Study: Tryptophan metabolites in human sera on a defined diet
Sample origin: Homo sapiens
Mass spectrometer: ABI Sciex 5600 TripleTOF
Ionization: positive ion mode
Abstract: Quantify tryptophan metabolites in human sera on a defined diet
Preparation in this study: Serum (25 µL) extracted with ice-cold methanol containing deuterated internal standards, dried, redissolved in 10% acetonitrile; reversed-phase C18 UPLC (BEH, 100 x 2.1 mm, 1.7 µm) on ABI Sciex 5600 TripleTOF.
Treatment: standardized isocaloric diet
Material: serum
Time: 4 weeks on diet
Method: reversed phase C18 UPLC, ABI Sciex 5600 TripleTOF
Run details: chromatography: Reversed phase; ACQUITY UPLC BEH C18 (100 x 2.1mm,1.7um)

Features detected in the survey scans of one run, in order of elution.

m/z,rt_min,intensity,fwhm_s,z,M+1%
97.109,7.44,1.4e3,7,-,-
171.120,7.48,3.9e3,7,-,-
283.084,7.48,3.4e3,7,1,28
169.104,7.48,2.4e3,7,-,-
215.152,7.51,1.1e4,16,1,17
233.165,7.51,2.7e3,7,1,22
255.150,7.55,1.3e4,11,1,17
129.067,7.55,2.0e3,7,-,-
327.117,7.55,2.0e3,9,-,-
310.240,7.55,1.8e3,9,-,-
186.169,7.63,4.6e3,9,1,12
208.155,7.63,3.0e3,12,1,15
169.140,7.63,2.3e3,9,1,16
313.201,7.67,1.7e4,9,1,30
255.189,7.67,1.3e4,9,-,-
317.229,7.67,9.7e3,7,-,-
344.135,7.67,7.0e3,7,-,-
274.206,7.67,6.2e3,9,-,-
169.104,7.67,2.6e3,9,1,15
187.118,7.67,2.3e3,7,-,-
300.182,7.67,1.3e3,18,-,-
195.121,7.71,2.7e3,9,1,12
109.111,7.71,1.6e3,9,-,-
332.284,7.82,2.0e3,11,-,-
341.287,7.86,8.7e3,7,-,-
299.183,7.86,5.6e3,14,-,-
259.185,7.86,4.4e3,9,-,-
224.152,7.86,1.4e3,16,-,-
139.125,7.90,1.3e3,7,-,-
54.012,7.94,1.6e4,32,-,-
195.121,8.09,1.2e3,7,-,-
238.170,8.17,1.3e4,7,1,16
216.184,8.17,5.8e3,7,1,15
302.271,8.17,1.4e3,16,-,-
153.143,8.17,1.2e3,7,-,-
139.126,8.36,4.0e3,9,-,-
197.137,8.36,1.5e3,9,-,-
121.112,8.36,1.3e3,12,-,-
224.188,8.40,1.3e3,14,-,-
325.290,8.47,1.7e3,9,-,-
341.135,8.55,1.6e3,9,-,-
233.013,8.63,2.3e3,7,-,-
287.220,8.63,2.2e3,7,-,-
180.006,8.63,1.9e3,7,-,-
208.005,8.63,1.2e3,7,-,-
259.975,8.63,1.2e3,7,-,-
60.048,8.63,1.2e3,18,-,-
171.120,8.66,8.8e3,7,-,-
247.184,8.66,8.6e3,12,1,19
125.108,8.66,3.8e3,7,1,13
211.157,8.66,2.5e3,12,1,17
97.109,8.66,1.5e3,14,-,-
229.170,8.70,8.9e4,7,1,19
269.169,8.70,6.3e4,7,1,17
300.103,8.70,8.2e3,7,1,23
303.112,8.70,1.9e3,7,-,-
185.136,8.78,1.8e3,14,-,-
139.125,8.78,1.4e3,9,-,-
285.141,8.82,2.0e3,7,-,-
291.155,8.82,1.2e3,11,-,-
292.224,8.89,1.2e3,7,-,-
314.271,8.93,1.3e3,16,1,21
222.172,9.05,5.9e3,14,1,25
200.187,9.05,4.8e3,14,1,19
183.158,9.05,2.5e3,12,1,18
139.126,9.05,1.2e3,11,-,-
212.188,9.35,8.1e4,9,1,19
252.187,9.35,3.9e4,9,-,-
230.202,9.35,2.5e4,9,-,-
295.188,9.35,4.5e3,9,1,16
273.202,9.35,1.7e3,12,-,-
149.148,9.35,1.3e3,14,-,-
223.120,9.43,1.3e4,7,1,15
201.135,9.43,4.4e3,7,-,-
96.969,9.47,3.6e3,21,-,-
158.978,9.47,3.2e3,25,-,-
130.979,9.47,2.5e3,21,-,-
112.966,9.47,2.2e3,23,-,-
117.946,9.47,1.4e3,28,-,-
315.217,9.47,1.2e3,11,-,-
283.186,9.70,1.0e4,9,-,-
243.188,9.70,8.9e3,9,-,-
261.201,9.70,5.8e3,9,-,-
157.102,9.70,2.6e3,9,-,-
225.175,9.70,1.5e3,7,-,-
358.153,9.78,1.2e3,23,-,-
325.290,9.81,5.6e3,9,-,-
212.045,9.81,4.2e3,7,-,-
243.188,9.89,1.4e4,9,-,-
327.219,9.89,1.3e4,9,1,24
287.221,9.89,1.1e4,9,1,25
283.186,9.89,9.7e3,18,-,-
350.298,9.89,2.1e3,18,1,23
229.170,9.89,1.5e3,18,-,-
225.136,10.01,5.1e3,7,-,-
185.137,10.01,3.3e3,7,1,19
125.108,10.01,1.6e3,12,-,-
327.219,10.04,3.9e3,9,-,-
327.219,10.35,1.2e3,16,-,-
295.188,10.39,1.5e3,14,-,-
255.190,10.39,1.2e3,16,-,-
277.074,10.43,4.7e4,9,-,-
236.189,10.43,2.9e4,11,1,11
214.204,10.43,2.9e4,11,1,12
279.071,10.43,1.8e4,7,-,-
197.175,10.43,6.7e3,11,1,16
237.137,10.43,6.3e3,9,-,-
215.152,10.43,3.6e3,9,-,-
179.162,10.43,3.0e3,11,1,14
383.340,10.43,2.9e3,11,1,27
317.250,10.43,2.5e3,9,-,-
254.203,10.43,1.9e3,11,-,-
300.237,10.43,1.4e3,14,-,-
161.149,10.47,1.8e3,11,1,15
213.170,10.47,1.3e3,9,-,-
226.206,10.50,5.7e4,7,-,-
266.204,10.50,2.3e4,7,-,-
244.220,10.50,1.7e4,7,-,-
315.253,10.62,1.7e3,9,-,-
387.250,10.73,2.7e3,16,-,-
125.108,10.81,4.7e3,9,-,-
257.205,10.85,2.2e5,7,1,23
297.203,10.85,1.9e5,9,1,26
275.218,10.85,1.3e5,9,-,-
171.120,10.85,1.8e4,9,-,-
328.139,10.85,1.2e4,9,1,21
239.192,10.85,7.4e3,9,-,-
313.179,10.85,5.6e3,9,-,-
221.179,10.85,1.9e3,9,-,-
383.252,10.85,1.2e3,11,-,-
341.236,10.89,2.1e3,11,1,17
246.181,11.04,2.6e3,12,1,21
257.205,11.08,4.1e4,9,1,17
297.203,11.08,3.0e4,9,1,17
328.138,11.08,4.4e3,16,-,-
324.219,11.08,2.3e3,9,-,-
355.307,11.08,1.8e3,11,-,-
112.966,11.08,1.7e3,30,-,-
130.979,11.08,1.7e3,39,-,-
199.155,11.08,1.5e3,9,-,-
283.186,11.19,2.8e3,14,1,29
243.188,11.19,1.3e3,16,-,-
96.969,11.27,2.7e3,32,-,-
158.978,11.27,2.3e3,44,-,-
124.976,11.27,1.3e3,51,-,-
68.016,11.39,1.5e3,18,-,-
240.223,11.58,1.6e3,9,-,-
158.170,11.65,1.8e3,9,1,13
250.208,11.73,2.0e4,9,1,17
228.223,11.73,1.9e4,9,1,11
229.171,11.73,9.8e3,9,-,-
211.193,11.73,3.4e3,9,-,-
193.180,11.73,2.3e3,7,1,16
175.166,11.73,1.3e3,9,-,-
268.220,11.73,1.2e3,9,1,29
429.301,11.85,1.3e3,9,-,-
355.254,11.88,2.2e4,9,1,19
315.256,11.88,1.3e4,9,1,21
145.137,11.88,4.4e3,9,-,-
257.101,11.88,4.3e3,9,1,16
285.100,11.88,1.5e3,9,-,-
378.333,11.88,1.3e3,14,-,-
311.221,11.92,1.9e4,7,1,35
271.223,11.92,1.7e4,7,-,-
289.236,11.92,1.1e4,7,-,-
272.226,11.92,6.2e3,7,-,-
185.137,11.92,1.8e3,14,-,-
255.189,12.00,1.5e3,9,-,-
251.155,12.00,1.3e3,9,-,-
415.286,12.04,2.0e3,21,1,27
455.285,12.04,1.6e3,18,-,-
271.223,12.11,4.6e3,11,-,-
311.222,12.11,4.0e3,9,1,19
370.343,12.19,5.9e3,11,-,-
276.228,12.19,2.7e3,16,-,-
309.170,12.19,2.1e3,16,-,-
257.206,12.19,1.2e3,16,-,-
443.322,12.23,1.1e4,14,1,36
483.320,12.23,7.8e3,16,-,-
461.335,12.23,3.8e3,16,-,-
122.108,12.23,1.6e3,57,-,-
281.207,12.23,1.6e3,11,-,-
359.287,12.23,1.3e3,14,-,-
245.108,12.27,3.4e3,7,-,-
149.038,12.27,2.1e3,9,-,-
389.326,12.31,3.4e3,14,1,32
254.242,12.38,4.8e3,7,-,-
369.272,12.38,3.7e3,14,1,13
357.272,12.38,1.4e3,9,1,26
329.273,12.38,1.4e3,21,-,-
397.270,12.38,1.3e3,11,-,-
229.170,12.42,1.6e4,7,-,-
429.304,12.42,3.4e3,9,-,-
334.277,12.42,2.4e3,46,-,-
251.154,12.42,2.3e3,7,-,-
356.307,12.42,1.9e3,18,-,-
350.298,12.42,1.9e3,21,-,-
425.269,12.42,1.9e3,9,-,-
253.171,12.42,1.2e3,18,1,16
403.282,12.42,1.2e3,9,-,-
264.225,12.50,3.7e3,16,-,-
242.240,12.50,3.4e3,16,-,-
357.323,12.50,2.6e3,21,-,-
325.238,12.57,8.7e4,7,-,-
429.303,12.57,1.0e4,12,1,26
469.303,12.57,8.3e3,12,1,22
54.011,12.65,2.2e4,32,-,-
429.341,12.65,1.6e3,14,-,-
349.034,12.69,1.7e3,9,-,-
329.047,12.69,1.6e3,7,-,-
327.049,12.69,1.5e3,7,-,-
251.157,12.73,7.5e3,9,-,-
339.220,12.73,7.4e3,7,-,-
351.031,12.73,1.7e3,11,-,-
368.288,12.73,1.5e3,23,-,-
350.273,12.73,1.4e3,9,-,-
209.140,12.77,5.2e3,9,-,-
311.221,12.77,4.2e3,9,-,-
378.289,12.77,2.7e3,7,1,20
243.186,12.77,2.0e3,9,-,-
229.169,12.77,1.4e3,7,-,-
417.301,12.77,1.2e3,16,1,29
443.321,12.80,8.9e3,9,1,27
483.320,12.80,5.4e3,11,1,29
371.289,12.80,5.4e3,9,-,-
411.288,12.80,4.6e3,9,-,-
439.286,12.80,2.4e3,9,-,-
287.182,12.84,2.2e3,18,-,-
241.207,12.84,2.0e3,9,-,-
268.259,12.84,1.5e3,9,-,-
383.288,12.88,1.0e5,7,1,31
463.291,12.88,8.9e4,7,1,28
343.290,12.88,6.9e4,7,1,1
287.235,12.88,4.8e3,12,-,-
257.205,12.88,2.1e3,9,1,17
423.337,12.92,5.5e3,12,1,34
356.397,12.92,3.6e3,7,-,-
401.352,12.92,3.3e3,9,-,-
271.275,12.92,2.9e3,11,-,-
461.367,12.92,2.1e3,9,1,30
366.273,12.96,2.2e3,11,-,-
395.375,12.96,1.6e3,14,-,-
339.256,13.03,1.3e4,9,1,21
357.323,13.03,1.2e4,9,1,28
256.257,13.03,1.1e4,9,1,19
299.258,13.03,1.0e4,9,-,-
278.243,13.03,8.1e3,9,-,-
267.188,13.03,5.4e3,9,-,-
453.304,13.03,4.1e3,7,-,-
195.159,13.03,2.2e3,9,-,-
338.308,13.03,2.2e3,16,-,-
171.119,13.03,2.0e3,9,-,-
227.190,13.03,1.8e3,9,-,-
316.323,13.03,1.3e3,18,-,-
415.264,13.07,4.2e3,7,1,32
497.337,13.11,1.7e4,9,1,28
457.339,13.11,1.6e4,9,1,29
195.123,13.11,7.8e3,7,1,13
167.087,13.11,6.2e3,7,-,-
437.250,13.11,6.1e3,7,1,27
475.352,13.11,4.9e3,14,-,-
425.305,13.11,4.3e3,16,1,25
336.292,13.11,3.5e3,16,1,27
403.319,13.11,1.9e3,9,-,-
296.294,13.11,1.5e3,16,-,-
314.307,13.11,1.3e3,11,1,27
385.307,13.15,2.4e3,9,-,-
186.205,13.15,2.4e3,7,-,-
254.277,13.15,1.5e3,21,1,18
249.212,13.15,1.2e3,14,-,-
437.355,13.19,2.1e3,12,1,33
421.274,13.19,1.3e3,14,-,-
326.419,13.23,3.2e3,7,-,-
243.187,13.23,2.7e3,14,-,-
459.240,13.23,1.3e3,12,-,-
380.304,13.26,5.0e4,7,-,-
397.307,13.26,1.6e4,9,1,20
431.380,13.26,6.2e3,7,-,-
339.256,13.26,5.3e3,12,-,-
264.300,13.26,5.1e3,7,-,-
409.395,13.26,3.6e3,9,-,-
403.297,13.26,1.7e3,11,-,-
325.238,13.26,1.6e3,18,-,-
213.172,13.26,1.4e3,18,-,-
471.358,13.30,1.4e4,7,1,29
489.371,13.30,7.4e3,14,-,-
337.147,13.30,1.9e3,7,-,-
468.369,13.34,1.0e5,7,1,34
257.205,13.34,9.5e4,9,1,18
278.281,13.34,2.2e4,9,1,17
490.356,13.34,2.1e4,18,1,25
318.280,13.34,2.0e4,9,1,21
279.191,13.34,1.8e4,9,-,-
467.323,13.34,1.1e4,7,-,-
171.120,13.34,4.9e3,9,-,-
261.252,13.34,3.3e3,9,1,16
239.192,13.34,3.2e3,9,-,-
423.254,13.34,2.5e3,14,-,-
125.108,13.34,1.5e3,9,-,-
483.322,13.34,1.2e3,9,-,-
398.267,13.38,7.8e3,18,1,22
318.231,13.38,2.1e3,9,-,-
439.324,13.42,1.1e4,11,-,-
417.338,13.42,7.2e3,11,-,-
476.356,13.42,4.0e3,16,-,-
275.195,13.42,2.9e3,7,-,-
337.242,13.42,2.6e3,11,-,-
475.386,13.42,2.6e3,11,-,-
454.346,13.42,2.6e3,25,-,-
263.231,13.42,1.7e3,11,-,-
498.377,13.42,1.6e3,11,2,46
430.445,13.42,1.6e3,9,-,-
382.320,13.46,4.2e3,9,-,-
451.374,13.46,2.3e3,18,-,-
353.275,13.46,2.0e3,9,-,-
313.276,13.46,1.7e3,9,-,-
316.264,13.49,5.1e3,9,1,25
292.261,13.49,3.9e3,9,1,25
294.278,13.49,3.9e3,16,1,27
270.276,13.49,3.3e3,9,1,22
431.354,13.49,2.8e3,9,-,-
432.328,13.49,2.0e3,18,-,-
410.311,13.49,1.8e3,11,2,57
334.277,13.49,1.6e3,25,-,-
437.309,13.49,1.3e3,11,-,-
373.321,13.53,3.0e3,9,-,-
271.238,13.53,2.9e3,9,-,-
413.190,13.53,2.5e3,9,-,-
351.209,13.53,2.3e3,7,-,-
452.338,13.53,2.1e3,16,-,-
388.294,13.53,1.6e3,9,2,36
429.387,13.53,1.4e3,9,-,-
251.194,13.53,1.3e3,14,-,-
273.142,13.53,1.2e3,7,-,-
494.389,13.57,9.8e4,7,1,30
485.374,13.57,7.6e4,7,1,27
280.298,13.57,4.0e4,9,1,24
320.296,13.57,2.7e4,9,1,23
357.324,13.57,1.5e4,7,-,-
263.268,13.57,6.6e3,9,1,19
315.256,13.57,4.0e3,11,-,-
245.255,13.57,2.3e3,9,1,21
270.311,13.57,2.2e3,14,1,21
445.398,13.57,2.1e3,14,-,-
229.170,13.57,1.8e3,9,-,-
367.256,13.57,1.8e3,9,1,18
423.413,13.57,1.4e3,7,-,-
437.271,13.61,6.9e3,9,1,26
353.275,13.61,3.9e3,9,-,-
415.286,13.61,3.6e3,9,-,-
432.367,13.61,3.1e3,9,1,36
453.305,13.61,3.0e3,12,-,-
460.352,13.61,1.3e3,12,-,-
411.324,13.65,7.1e3,11,-,-
414.352,13.65,4.3e3,7,-,-
339.258,13.65,1.8e3,12,-,-
200.223,13.69,8.8e3,7,-,-
483.871,13.69,1.8e3,9,-,-
472.376,13.69,1.3e3,14,2,54
482.387,13.72,1.0e5,9,-,-
443.405,13.72,3.7e3,9,1,30
461.352,13.72,3.6e3,11,2,42
453.342,13.72,2.8e3,7,-,-
480.889,13.72,2.0e3,9,2,43
431.357,13.72,1.5e3,9,-,-
458.874,13.72,1.3e3,11,-,-
439.337,13.76,3.3e3,9,2,45
257.256,13.76,2.2e3,16,-,-
282.304,13.76,1.2e3,23,-,-
436.857,13.76,1.2e3,9,-,-
428.344,13.76,1.2e3,11,-,-
478.355,13.80,7.8e4,9,1,22
499.392,13.80,4.2e3,11,-,-
279.680,13.84,2.0e3,9,-,-
336.292,13.88,4.9e3,9,-,-
324.255,13.88,3.8e3,11,-,-
489.405,13.88,2.6e3,11,-,-
459.415,13.88,2.1e3,7,-,-
474.372,13.88,1.6e3,9,-,-
417.318,13.88,1.4e3,16,2,40
255.262,13.88,1.4e3,18,-,-
437.431,13.88,1.3e3,7,-,-
395.303,13.92,1.7e3,9,2,38
497.408,13.95,1.0e5,7,1,20
277.249,13.95,2.6e3,9,-,-
295.262,13.95,2.5e3,9,-,-
478.392,13.95,2.0e3,9,-,-
455.356,13.95,1.9e3,9,-,-
282.312,13.95,1.5e3,12,-,-
296.294,13.99,2.5e4,9,1,23
318.279,13.99,2.5e4,9,1,21
490.378,13.99,5.5e3,14,2,50
278.281,13.99,2.7e3,14,-,-
487.899,13.99,2.5e3,16,2,58
279.265,13.99,2.5e3,11,1,16
425.342,13.99,2.2e3,9,1,25
379.258,13.99,1.7e3,11,-,-
445.372,13.99,1.3e3,14,-,-
431.372,14.03,2.1e4,9,-,-
235.196,14.03,3.7e3,11,1,26
